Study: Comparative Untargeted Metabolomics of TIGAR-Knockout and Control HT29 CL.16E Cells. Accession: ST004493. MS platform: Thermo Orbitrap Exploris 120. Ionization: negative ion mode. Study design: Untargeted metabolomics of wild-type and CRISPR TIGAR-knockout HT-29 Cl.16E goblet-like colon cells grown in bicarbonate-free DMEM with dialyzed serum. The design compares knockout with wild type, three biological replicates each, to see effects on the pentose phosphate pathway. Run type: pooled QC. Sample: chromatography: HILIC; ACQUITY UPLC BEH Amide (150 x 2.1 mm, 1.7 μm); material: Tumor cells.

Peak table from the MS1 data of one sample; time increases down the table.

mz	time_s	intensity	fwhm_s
109.0156	550	1.9e5	6
119.0231	550	9.5e4	4
112.0153	550	3.5e5	4
78.9189	550	2.3e5	3
85.9996	550	3.2e5	13
110.9399	550	2.3e5	8
93.0207	551	1.0e6	5
87.0087	551	2.4e5	7
98.0247	551	1.6e5	3
71.0138	551	1.2e5	19
115.0037	551	1.0e5	9
117.9287	551	4.3e5	6
78.9189	552	2.5e5	2
110.9399	552	2.4e5	1
85.9996	552	3.4e5	3
80.9168	552	2.6e5	2
90.0098	552	1.4e5	21
139.9381	553	4.4e5	7
91.0302	553	2.7e5	4
134.0472	553	2.1e5	23
98.9491	553	1.6e5	19
79.0175	553	8.5e4	57
89.0428	553	3.5e5	3
96.9773	553	6.3e5	5
109.9421	553	6.0e5	4
112.0517	553	4.9e5	4
78.9189	553	2.9e5	3
94.9770	553	2.4e5	7
118.0160	553	1.9e5	77
117.9287	554	5.0e5	3
118.9183	554	1.5e5	10
118.9269	554	1.3e5	10
85.0295	554	4.1e5	2
119.0348	554	3.8e5	41
94.9768	554	2.0e5	7
95.9857	554	9.5e4	3
109.0156	554	1.9e5	3
126.9051	554	1.3e5	11
112.9993	555	2.1e5	8
92.0254	555	1.3e5	22
136.0265	555	3.5e5	36
80.9652	555	2.6e5	2
89.0244	555	1.8e5	6
137.0105	555	1.5e5	25
98.0247	555	1.4e5	3
119.0229	555	1.0e5	9
93.0207	555	1.0e6	2
87.0087	555	2.6e5	3
79.0176	555	9.2e4	11
96.0203	555	3.2e5	36
72.9931	555	1.2e5	13
111.0313	555	9.0e4	23
110.9399	556	2.8e5	6
77.9696	556	5.3e5	2
87.0451	556	3.0e5	2
139.9381	557	5.8e5	5
112.0153	557	3.5e5	11
119.9761	557	1.3e5	16
123.0564	557	1.2e5	20
85.9996	557	3.9e5	4
109.0156	557	1.9e5	2
105.9894	557	1.5e5	8
118.9269	557	1.4e5	2
72.9931	557	1.4e5	3
119.0234	557	1.1e5	10
85.0043	557	1.6e5	4
112.0040	557	8.2e4	22
96.9773	558	6.3e5	6
87.0451	558	2.9e5	6
80.0016	558	2.3e5	6
71.0138	558	1.2e5	7
77.9696	558	5.3e5	2
85.9996	558	4.0e5	2
136.0265	558	3.8e5	2
111.9375	558	2.9e5	11
95.9856	558	8.9e4	3
98.9491	558	1.8e5	6
85.0295	559	4.5e5	2
135.9483	559	1.8e5	2
92.0254	559	1.2e5	1
119.0197	559	1.1e5	2
112.0516	559	3.9e5	4
80.9168	559	3.2e5	4
78.9189	559	3.0e5	5
110.9399	559	3.1e5	3
137.0105	559	1.7e5	7
79.9573	559	1.4e5	13
91.0302	560	3.2e5	7
112.9993	560	2.2e5	4
85.0043	560	2.2e5	6
105.9894	560	1.7e5	7
85.9996	560	4.0e5	3
78.9189	560	3.2e5	2
80.9652	560	3.1e5	5
98.0247	560	1.6e5	2
118.9183	560	1.5e5	3
87.0087	561	2.7e5	4
139.9381	561	6.3e5	5
89.0244	561	1.6e5	2
118.0047	561	1.3e5	15
112.0040	561	8.6e4	4
109.0156	561	2.0e5	3
72.9931	561	1.5e5	2
134.0472	562	1.9e5	6
118.9269	562	1.4e5	4
85.9996	562	4.1e5	2
135.0428	562	3.4e5	2
85.0295	562	4.1e5	3
89.0428	563	2.8e5	2
91.0302	563	2.2e5	4
110.9399	563	3.1e5	2
118.9183	563	1.7e5	2
135.9394	563	9.1e4	2
117.9287	564	5.4e5	25
85.0295	564	4.6e5	1
136.0265	564	3.6e5	7
122.9758	564	2.1e5	14
96.9697	564	2.0e5	48
89.0244	564	1.8e5	4
119.9761	564	1.4e5	6
84.9906	564	1.3e5	3
114.0197	564	1.1e5	17
109.9420	564	8.2e5	11
77.9696	564	4.9e5	12
80.9652	564	3.4e5	5
112.0516	564	2.9e5	5
109.0156	564	2.0e5	9
98.0247	564	1.7e5	4
115.0037	564	1.1e5	20
135.9708	564	8.4e4	9
96.9773	564	5.8e5	3
135.9479	564	2.6e5	3
117.0208	564	1.7e5	21
112.0152	565	3.2e5	2
87.0451	565	3.0e5	5
94.9824	565	3.9e5	4
80.9168	565	3.3e5	6
91.0302	565	2.2e5	5
118.9183	565	1.8e5	2
72.9931	565	1.8e5	5
91.0300	565	1.9e5	1
92.0254	565	1.4e5	4
110.9399	566	3.1e5	2
135.0425	566	4.0e5	13
87.0087	566	2.9e5	5
80.0016	566	2.2e5	5
96.9848	566	1.9e5	8
89.0244	566	1.8e5	4
137.0105	566	1.7e5	4
83.0251	566	1.0e5	26
96.9772	566	5.2e5	3
85.0295	566	4.5e5	5
80.9652	566	3.2e5	1
122.9758	566	2.0e5	4
94.0047	566	1.8e5	26
126.9051	566	1.7e5	12
98.9491	567	2.0e5	4
98.0247	567	1.6e5	4
73.0295	567	1.1e5	28
80.9168	567	3.6e5	5
110.9399	567	3.4e5	3
112.9993	567	2.4e5	7
94.9769	567	1.6e5	4
135.9382	567	9.2e4	20
85.0295	568	5.1e5	2
85.9996	568	4.5e5	8
112.0153	568	3.5e5	5
112.0516	568	2.6e5	3
105.9894	568	1.6e5	2
94.9769	568	1.5e5	4
118.9183	568	1.8e5	5
109.9420	569	9.2e5	4
85.0043	569	2.1e5	6
94.0047	569	2.0e5	4
119.0236	569	9.7e4	5
96.9773	570	5.8e5	5
85.0295	570	4.6e5	3
110.9399	570	3.4e5	5
105.9894	570	1.7e5	3
112.0153	570	3.7e5	3
96.0203	570	3.2e5	24
126.9050	570	1.6e5	2
122.9758	570	2.2e5	4
72.9931	570	1.5e5	4
118.0160	571	1.9e5	40
119.0236	571	1.2e5	2
118.9183	571	1.5e5	2
135.9708	571	8.2e4	3
89.0244	571	1.8e5	3
87.0451	572	3.1e5	2
112.9993	572	2.3e5	4
91.0302	572	2.1e5	4
94.9774	572	2.0e5	3
100.0040	572	1.7e5	22
94.9765	572	1.6e5	7
109.9420	572	9.8e5	5
85.0295	572	5.1e5	4
78.9189	572	3.6e5	15
80.0016	572	2.2e5	7
85.0043	572	2.1e5	2
